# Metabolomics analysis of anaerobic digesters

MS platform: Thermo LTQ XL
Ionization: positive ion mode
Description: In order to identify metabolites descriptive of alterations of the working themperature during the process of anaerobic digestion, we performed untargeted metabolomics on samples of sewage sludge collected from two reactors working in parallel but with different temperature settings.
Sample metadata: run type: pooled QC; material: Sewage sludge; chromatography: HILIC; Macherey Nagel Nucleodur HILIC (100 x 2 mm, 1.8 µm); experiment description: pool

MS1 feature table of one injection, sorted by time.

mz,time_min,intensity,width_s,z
456.315,7.07,1.1e4,19,-
287.116,7.09,7.2e4,4,-
334.295,7.09,6.4e4,8,1
302.268,7.09,1.7e4,12,-
112.896,7.09,1.7e4,21,-
580.352,7.10,1.8e4,27,-
230.253,7.10,1.5e4,10,-
288.253,7.12,1.1e5,19,-
326.067,7.12,1.2e4,17,-
325.072,7.13,1.3e4,19,-
403.229,7.13,1.2e4,17,-
321.151,7.13,1.1e4,21,-
120.966,7.13,7.7e3,12,-
60.044,7.15,3.7e5,6,-
608.384,7.15,6.4e4,12,1
316.196,7.15,2.2e4,11,-
562.341,7.15,1.3e4,22,-
146.093,7.15,1.2e4,27,-
165.109,7.16,6.4e4,13,-
629.313,7.16,3.2e4,10,1
337.125,7.16,2.5e4,27,-
131.162,7.16,1.5e4,31,-
359.222,7.16,1.1e4,10,-
475.324,7.16,8.1e3,7,-
289.256,7.18,1.6e4,14,-
289.284,7.18,1.2e4,4,-
459.350,7.18,1.1e4,25,-
60.044,7.19,3.8e5,4,-
287.116,7.19,6.8e4,5,-
118.086,7.19,2.3e4,11,-
158.996,7.19,9.2e3,10,-
682.519,7.19,8.8e3,7,-
286.273,7.21,6.6e4,8,1
274.237,7.21,1.9e4,21,-
202.216,7.21,1.4e4,10,-
391.284,7.21,8.9e3,4,-
130.158,7.22,2.7e5,16,-
164.107,7.24,2.8e4,19,-
59.061,7.24,1.5e4,11,-
345.188,7.25,2.4e4,10,-
263.148,7.25,9.5e3,10,-
356.352,7.25,9.1e3,6,-
114.893,7.25,8.4e3,20,-
298.185,7.27,6.9e4,27,-
268.097,7.27,1.5e4,12,-
455.347,7.27,1.3e4,27,-
176.139,7.27,1.2e4,4,-
415.324,7.27,1.1e4,12,-
204.141,7.27,9.8e3,12,-
567.327,7.27,8.1e3,8,-
601.282,7.28,1.0e4,6,-
60.044,7.31,3.7e5,13,-
319.115,7.31,8.6e4,21,1
81.987,7.32,1.3e4,20,-
280.173,7.32,1.2e4,11,-
102.074,7.34,2.3e4,38,-
361.730,7.34,2.1e4,21,-
704.501,7.34,1.4e4,12,-
359.212,7.34,9.9e3,11,-
287.116,7.35,9.0e4,20,-
502.372,7.35,3.4e4,43,-
376.226,7.35,8.3e3,6,-
340.259,7.37,1.7e5,6,2
652.411,7.37,4.5e4,16,1
399.357,7.37,1.8e4,14,-
780.454,7.37,1.4e4,20,-
359.724,7.37,8.7e3,8,-
698.484,7.38,3.4e4,9,2
112.895,7.38,2.2e4,8,-
754.439,7.38,2.1e4,29,-
645.308,7.38,1.3e4,8,-
329.149,7.38,1.1e4,9,-
194.644,7.38,1.0e4,21,-
297.126,7.38,1.0e4,12,-
724.569,7.38,8.2e3,8,-
546.398,7.40,2.4e4,6,-
673.339,7.40,2.0e4,9,-
624.379,7.40,1.9e4,20,-
81.044,7.40,9.7e3,19,-
361.229,7.41,7.8e4,9,-
398.002,7.41,1.8e4,11,-
364.090,7.41,8.7e3,16,-
737.565,7.43,2.0e5,37,-
265.154,7.43,3.3e4,5,-
260.221,7.43,1.5e4,17,-
699.488,7.43,1.4e4,14,-
359.240,7.44,3.0e4,23,-
164.115,7.44,1.4e4,19,-
341.262,7.44,1.4e4,7,-
250.180,7.44,1.4e4,12,-
668.408,7.44,9.5e3,8,-
753.434,7.46,5.2e4,23,-
739.570,7.46,2.1e4,12,-
459.350,7.47,1.2e4,21,-
358.269,7.49,2.5e4,12,-
243.287,7.49,1.2e4,10,-
207.159,7.49,1.1e4,31,-
738.568,7.50,8.4e4,39,-
155.154,7.50,3.6e4,17,-
124.086,7.50,1.2e4,78,-
359.252,7.50,1.1e4,9,-
166.113,7.50,7.9e3,6,-
378.321,7.52,1.1e4,30,-
645.307,7.52,1.0e4,8,-
279.170,7.53,5.9e4,21,-
247.209,7.53,1.9e4,35,-
755.430,7.53,1.5e4,27,-
260.222,7.53,1.3e4,6,-
56.049,7.53,1.2e4,6,-
359.221,7.53,1.2e4,13,-
262.201,7.53,1.2e4,39,-
696.437,7.55,2.7e4,20,-
391.284,7.55,1.3e4,11,-
204.141,7.55,1.1e4,10,-
146.980,7.55,9.9e3,8,-
331.172,7.55,8.7e3,9,-
330.336,7.55,8.5e3,11,-
740.462,7.56,9.9e3,5,-
199.180,7.58,1.1e4,20,-
281.116,7.58,9.3e3,4,-
123.091,7.59,3.4e5,4,-
60.044,7.59,3.4e5,3,-
171.149,7.59,6.0e4,160,-
164.106,7.59,2.8e4,6,-
343.295,7.59,7.7e3,11,-
165.109,7.61,9.1e4,11,-
380.254,7.61,1.5e4,6,-
83.060,7.61,1.2e4,16,-
287.116,7.62,8.1e4,9,1
166.106,7.62,5.3e4,17,-
286.108,7.62,1.6e4,22,-
717.367,7.62,1.3e4,25,-
668.405,7.64,1.1e4,14,-
289.097,7.65,2.1e4,10,-
161.107,7.67,4.9e4,5,-
144.080,7.67,3.0e4,5,-
122.096,7.67,2.0e4,8,-
114.892,7.67,1.0e4,8,-
79.989,7.68,4.1e5,16,-
503.376,7.68,9.6e3,11,-
567.328,7.68,9.3e3,6,-
178.133,7.68,8.9e3,9,-
197.164,7.68,8.1e3,10,-
370.179,7.70,1.7e4,11,-
281.116,7.70,1.1e4,5,-
268.096,7.71,2.0e4,10,-
389.713,7.71,1.9e4,18,-
69.044,7.71,1.3e4,16,-
740.464,7.73,1.8e4,17,-
370.735,7.73,1.2e4,6,-
330.336,7.73,9.4e3,31,-
164.116,7.74,1.5e4,16,-
336.191,7.74,1.2e4,12,-
111.091,7.74,1.2e4,13,-
82.970,7.74,1.1e4,10,-
165.115,7.74,8.9e3,11,-
384.358,7.74,7.7e3,5,-
60.044,7.75,3.8e5,5,-
286.118,7.75,2.8e4,8,-
761.391,7.75,1.2e4,9,-
379.248,7.77,3.9e4,12,2
81.987,7.77,2.5e4,4,-
318.180,7.77,1.4e4,5,-
164.140,7.77,1.0e4,26,-
741.467,7.77,9.2e3,7,-
164.119,7.77,8.9e3,22,-
358.367,7.77,8.8e3,11,-
201.026,7.77,8.6e3,11,-
287.116,7.79,8.8e4,7,-
419.276,7.80,8.0e3,10,-
286.106,7.81,1.2e4,31,-
164.049,7.81,8.7e3,16,-
88.075,7.83,6.7e4,29,-
325.072,7.83,1.5e4,46,-
81.987,7.83,1.4e4,4,-
81.044,7.83,1.2e4,22,-
165.109,7.84,1.6e5,31,1
344.254,7.84,2.8e4,23,-
59.059,7.86,1.9e4,4,-
232.190,7.86,1.3e4,22,-
160.107,7.86,9.4e3,7,-
263.142,7.87,3.5e4,20,-
356.352,7.87,1.1e4,16,-
79.989,7.89,4.0e5,6,1
411.726,7.89,2.7e4,8,2
164.121,7.89,8.1e3,13,-
358.287,7.90,1.1e4,4,-
482.403,7.90,9.2e3,30,-
178.122,7.92,2.1e4,27,-
784.490,7.92,1.4e4,7,-
392.748,7.92,9.4e3,25,-
401.261,7.93,6.6e4,10,2
180.138,7.93,3.3e4,8,-
268.103,7.93,1.6e4,15,-
60.044,7.95,4.1e5,34,-
287.116,7.95,9.0e4,15,-
166.106,7.95,8.4e4,23,-
192.141,7.95,3.1e4,29,-
246.189,7.95,2.7e4,21,-
380.300,7.95,1.4e4,11,-
109.076,7.95,1.4e4,11,-
279.159,7.95,1.2e4,10,-
219.017,7.95,1.0e4,13,-
81.987,7.96,2.4e4,8,-
117.113,7.96,1.6e4,7,-
267.133,7.96,1.3e4,19,-
300.289,7.96,1.2e4,7,-
114.091,7.96,1.1e4,7,-
111.091,7.96,1.1e4,26,-
164.106,7.98,4.6e4,5,-
390.765,7.98,1.7e4,6,-
267.170,7.98,1.2e4,9,-
368.752,7.98,8.5e3,9,-
387.245,7.99,1.4e4,16,-
245.185,8.01,3.4e5,15,-
290.268,8.01,8.0e3,8,-
453.343,8.02,1.4e5,9,2
472.315,8.02,9.6e4,13,2
500.379,8.02,1.5e4,14,-
121.064,8.02,1.4e4,4,-
434.241,8.02,1.3e4,9,-
414.760,8.02,1.0e4,15,-
111.091,8.02,9.4e3,9,-
61.047,8.02,8.8e3,9,-
444.204,8.02,8.3e3,6,-
423.275,8.04,6.7e4,12,2
138.091,8.04,5.3e4,7,-
402.313,8.04,1.4e4,9,-
83.060,8.04,1.2e4,6,-
483.311,8.04,1.2e4,12,-
334.273,8.04,1.0e4,9,-
412.778,8.05,1.6e4,7,-
266.156,8.05,1.6e4,38,-
100.112,8.05,1.4e4,14,-
155.154,8.05,1.1e4,17,-
164.099,8.05,7.7e3,7,-
433.739,8.07,2.6e4,11,-
295.165,8.07,2.2e4,22,-
207.159,8.07,9.9e3,13,-
150.094,8.07,7.7e3,4,-
109.076,8.08,2.8e4,15,-
164.105,8.10,2.5e4,6,-
410.718,8.11,1.2e4,9,-
366.202,8.11,1.2e4,21,-
316.223,8.13,2.8e4,6,-
253.085,8.13,2.2e4,48,-
424.326,8.13,1.9e4,6,2
112.895,8.13,1.8e4,30,-
81.987,8.13,1.7e4,11,-
325.072,8.13,1.6e4,39,-
458.296,8.13,1.4e4,19,-
415.291,8.13,1.2e4,9,-
177.102,8.13,1.2e4,8,-
409.760,8.13,1.0e4,14,-
434.791,8.14,2.0e4,5,-
309.181,8.14,1.0e4,9,-
202.180,8.16,4.7e4,12,-
445.789,8.16,2.2e4,13,-
346.233,8.16,1.5e4,12,-
445.301,8.16,9.4e3,10,-
164.113,8.17,6.1e4,25,-
192.141,8.17,4.2e4,20,-
326.067,8.17,1.2e4,22,-
146.980,8.17,1.0e4,38,-
503.376,8.17,9.3e3,21,-
189.032,8.17,9.0e3,13,-
286.119,8.19,3.9e4,4,-
409.259,8.19,2.6e4,18,-
178.125,8.19,2.3e4,38,-
249.126,8.19,1.5e4,7,-
441.307,8.19,1.0e4,8,-
97.075,8.19,8.3e3,23,-
274.238,8.19,8.1e3,7,-
445.287,8.20,5.0e4,15,-
455.752,8.20,2.9e4,8,2
59.062,8.20,1.4e4,4,-
488.229,8.20,1.0e4,15,-
480.279,8.20,8.9e3,23,-
237.123,8.22,2.6e4,11,-
330.238,8.22,2.4e4,16,-
456.804,8.22,1.2e4,13,-
120.966,8.22,1.1e4,5,-
107.055,8.22,1.0e4,24,-
114.091,8.23,1.9e4,22,-
419.723,8.23,1.8e4,13,-
446.340,8.23,1.3e4,14,-
466.217,8.23,1.1e4,18,-
350.207,8.23,8.2e3,18,-
378.321,8.23,7.8e3,9,-
441.737,8.25,1.5e4,15,-
376.321,8.25,1.0e4,7,-
81.987,8.26,1.9e4,4,-
370.997,8.28,2.7e4,16,-
268.099,8.28,1.5e4,10,-
166.114,8.28,1.3e4,22,-
455.348,8.28,1.1e4,16,-
449.216,8.28,1.1e4,19,-
467.300,8.31,4.0e4,15,2
80.993,8.31,9.0e3,7,-
477.765,8.32,2.8e4,12,2
146.099,8.32,1.4e4,33,-
478.816,8.32,1.3e4,4,-
335.037,8.32,1.3e4,22,-
102.074,8.34,1.5e4,13,-
422.267,8.34,1.0e4,23,-
126.127,8.34,1.0e4,8,-
408.953,8.34,7.7e3,18,-
333.042,8.35,1.2e5,30,-
431.272,8.35,2.5e4,23,-
123.095,8.35,1.9e4,10,-
401.275,8.35,1.2e4,22,-
194.117,8.35,7.9e3,8,-
231.170,8.37,2.9e5,16,-
165.109,8.37,2.0e5,18,-
166.106,8.37,1.1e5,36,1
459.350,8.37,9.9e3,19,-
685.485,8.38,1.7e4,9,-
490.365,8.38,1.2e4,4,-
345.170,8.38,1.1e4,21,-
267.133,8.38,1.0e4,8,-
433.740,8.38,8.2e3,4,-
97.076,8.38,7.8e3,16,-
268.102,8.40,1.8e4,13,-
326.066,8.40,1.7e4,13,-
334.045,8.40,1.5e4,18,-
510.242,8.40,1.4e4,14,-
500.830,8.40,1.2e4,10,-
164.171,8.40,1.2e4,75,-
164.079,8.40,1.1e4,14,-
391.284,8.40,1.1e4,36,-
281.189,8.40,1.0e4,21,-
372.347,8.40,9.4e3,27,-
454.744,8.40,8.0e3,9,-
146.094,8.41,1.5e4,30,-
200.139,8.41,1.2e4,19,-
164.140,8.41,1.1e4,25,-
350.068,8.43,6.1e4,31,-
489.313,8.43,4.8e4,13,2
499.778,8.43,3.0e4,14,2
164.098,8.43,1.2e4,17,-
212.086,8.43,1.2e4,27,-
263.178,8.43,9.9e3,30,-
146.980,8.43,9.0e3,13,-
268.097,8.44,2.3e4,19,-
232.173,8.44,2.1e4,18,-
512.377,8.44,8.5e3,12,-
453.285,8.46,2.6e4,11,2
511.828,8.46,2.5e4,13,-
522.842,8.46,1.5e4,6,2
249.126,8.46,1.2e4,14,-
330.263,8.46,1.1e4,10,-
486.264,8.46,1.0e4,11,-
74.096,8.47,9.6e4,40,1
281.149,8.47,8.5e3,6,-
205.097,8.49,3.0e4,12,-
286.108,8.49,2.0e4,11,-
314.280,8.49,1.9e4,7,-
476.757,8.49,9.8e3,9,-
60.044,8.50,3.4e5,22,-
235.074,8.50,6.4e4,67,-
475.297,8.50,3.4e4,6,-
166.112,8.50,1.5e4,22,-
82.970,8.50,1.0e4,39,-
177.142,8.50,9.2e3,8,-
331.233,8.50,9.0e3,8,-
332.217,8.52,2.3e4,33,-
146.093,8.52,1.9e4,13,-
164.120,8.52,1.3e4,16,-
167.089,8.53,1.7e4,10,-
114.091,8.53,1.1e4,19,-
511.326,8.55,3.9e4,18,-
521.791,8.55,2.6e4,14,2
155.087,8.55,2.2e4,29,-
293.127,8.55,1.7e4,28,-
463.749,8.55,1.6e4,8,2
242.087,8.55,1.1e4,23,-
95.060,8.55,8.5e3,17,-
485.762,8.56,2.0e4,11,-
164.103,8.56,1.9e4,8,-
164.118,8.56,1.8e4,13,-
475.799,8.56,1.4e4,20,-
336.191,8.56,1.1e4,14,-
166.086,8.58,2.5e5,13,-
302.207,8.58,3.2e4,12,-
544.306,8.58,1.6e4,13,-
345.170,8.58,8.7e3,12,-
158.153,8.58,8.7e3,21,-
532.256,8.59,1.1e4,14,-
229.154,8.59,9.8e3,27,-
223.107,8.59,8.4e3,13,-
320.258,8.61,1.5e4,8,-
178.125,8.62,1.5e4,9,-
59.066,8.62,9.9e3,22,-
73.076,8.64,1.0e4,12,-
348.289,8.65,1.4e4,12,-
104.107,8.65,8.2e3,26,-
151.096,8.65,7.8e3,9,-
117.113,8.67,1.9e5,14,-
330.042,8.67,2.2e4,24,-
153.090,8.68,8.0e4,18,-
